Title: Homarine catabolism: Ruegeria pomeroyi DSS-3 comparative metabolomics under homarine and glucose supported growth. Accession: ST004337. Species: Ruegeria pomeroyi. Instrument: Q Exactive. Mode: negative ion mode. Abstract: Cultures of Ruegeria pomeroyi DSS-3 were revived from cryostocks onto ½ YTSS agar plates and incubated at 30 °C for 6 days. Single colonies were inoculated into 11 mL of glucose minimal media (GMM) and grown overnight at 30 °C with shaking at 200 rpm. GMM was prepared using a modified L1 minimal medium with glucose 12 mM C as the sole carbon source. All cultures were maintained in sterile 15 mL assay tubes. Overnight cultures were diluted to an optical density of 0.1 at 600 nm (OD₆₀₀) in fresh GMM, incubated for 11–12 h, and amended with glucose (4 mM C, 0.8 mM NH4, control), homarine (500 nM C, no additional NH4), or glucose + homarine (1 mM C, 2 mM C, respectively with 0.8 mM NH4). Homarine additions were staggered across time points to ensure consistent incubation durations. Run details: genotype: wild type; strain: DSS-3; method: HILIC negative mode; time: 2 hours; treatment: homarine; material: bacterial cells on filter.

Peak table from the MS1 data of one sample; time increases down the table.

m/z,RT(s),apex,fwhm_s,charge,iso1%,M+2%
115.0057,708,4.6e4,12,-,-,-
130.0400,709,1.6e5,9,-,-,-
171.0668,709,1.6e5,13,-,-,-
118.0399,709,1.3e5,15,-,-,-
104.0341,710,1.2e5,16,-,-,-
522.1848,710,1.2e5,6,-,-,-
208.0199,711,6.7e4,12,-,-,-
399.1545,712,1.3e5,9,-,-,-
226.0181,712,6.0e4,4,-,-,-
391.1231,712,5.3e4,10,-,-,-
112.0141,712,4.7e4,18,-,-,-
227.2014,712,3.9e4,15,-,-,-
375.1311,713,1.9e5,10,-,-,-
355.1535,713,1.0e5,10,-,-,-
72.0079,713,6.1e4,58,-,-,-
707.3060,713,3.4e4,5,-,-,-
416.1450,714,2.1e5,10,-,-,-
389.1259,714,1.5e5,10,-,-,-
131.0353,714,1.3e5,11,-,-,-
147.0666,714,1.1e5,39,-,-,-
93.0082,714,7.5e4,14,-,-,-
198.0780,714,6.0e4,11,-,-,-
107.0370,714,5.1e4,8,-,-,-
397.1135,714,4.7e4,7,-,-,-
133.0591,714,3.9e4,16,-,-,-
341.1089,715,7.9e4,15,-,-,-
145.0609,715,6.2e4,20,-,-,-
65.9973,716,1.2e5,6,-,-,-
164.0457,716,4.1e4,12,-,-,-
189.0775,717,7.4e4,6,-,-,-
283.6374,717,4.1e4,132,-,-,-
286.9121,718,4.4e4,30,-,-,-
342.0000,719,4.5e4,6,-,-,-
116.0342,720,3.8e4,20,-,-,-
61.0165,721,6.5e4,7,-,-,-
61.0146,721,5.7e4,31,-,-,-
142.0500,722,2.3e5,13,-,-,-
125.8989,722,4.7e4,44,-,-,-
94.0286,722,4.0e4,12,-,-,-
76.9868,722,3.4e4,15,-,-,-
98.0599,723,6.3e4,11,-,-,-
313.9311,723,5.3e4,36,-,-,-
107.0371,723,4.2e4,17,-,-,-
61.0165,724,9.0e4,5,-,-,-
154.0113,724,8.2e4,15,-,-,-
87.0075,724,8.0e4,28,-,-,-
174.9613,724,7.6e4,30,-,-,-
111.0188,724,6.3e4,20,-,-,-
127.0502,724,5.6e4,16,-,-,-
123.0189,724,4.8e4,12,-,-,-
103.0025,724,4.0e4,11,-,-,-
200.0937,724,3.9e4,6,-,-,-
86.0235,725,1.8e5,130,-,-,-
88.0392,725,1.5e5,13,-,-,-
112.0392,725,4.8e4,6,-,-,-
134.9720,725,4.2e4,21,-,-,-
239.1399,725,3.9e4,25,-,-,-
146.0351,725,3.4e4,8,-,-,-
122.0348,726,1.7e5,6,-,-,-
171.0668,726,1.7e5,7,-,-,-
124.0505,726,1.4e5,7,-,-,-
90.0085,726,7.6e4,7,-,-,-
187.0618,726,6.2e4,8,-,-,-
190.0728,726,6.0e4,9,-,-,-
152.0457,726,5.6e4,21,-,-,-
166.0613,726,5.4e4,9,-,-,-
110.0236,726,4.0e4,5,-,-,-
67.0289,726,4.0e4,6,-,-,-
161.0824,726,3.9e4,11,-,-,-
185.0823,726,3.7e4,15,-,-,-
184.0622,726,3.6e4,7,-,-,-
194.0039,726,3.5e4,9,-,-,-
174.9540,727,3.0e5,38,-,-,-
292.8916,727,1.1e5,31,-,-,-
233.9239,727,7.6e4,23,-,-,-
72.9919,727,3.9e4,17,-,-,-
130.0500,727,3.8e4,9,-,-,-
129.0295,727,3.7e4,21,-,-,-
139.0503,727,3.4e4,5,-,-,-
310.9022,728,1.7e5,30,-,-,-
208.9341,728,1.1e5,23,-,-,-
129.0547,729,3.5e4,20,-,-,-
235.9533,730,1.1e5,36,-,-,-
234.9212,730,5.8e4,33,-,-,-
211.0009,730,4.8e4,8,-,-,-
128.0091,730,3.7e4,38,-,-,-
311.9018,731,5.1e4,26,-,-,-
114.9006,731,4.0e4,20,-,-,-
165.0401,731,4.0e4,20,-,-,-
221.1543,731,3.4e4,51,-,-,-
78.9177,732,4.6e4,25,-,-,-
157.0113,733,4.1e4,12,-,-,-
274.1047,735,2.9e5,12,-,-,-
155.9461,735,1.3e5,39,-,-,-
134.9596,735,7.1e4,42,-,-,-
296.0866,735,4.8e4,5,-,-,-
129.0183,735,4.1e4,23,-,-,-
214.0813,735,9.7e4,19,-,-,-
171.0056,735,5.0e4,12,-,-,-
61.0162,737,6.5e4,10,-,-,-
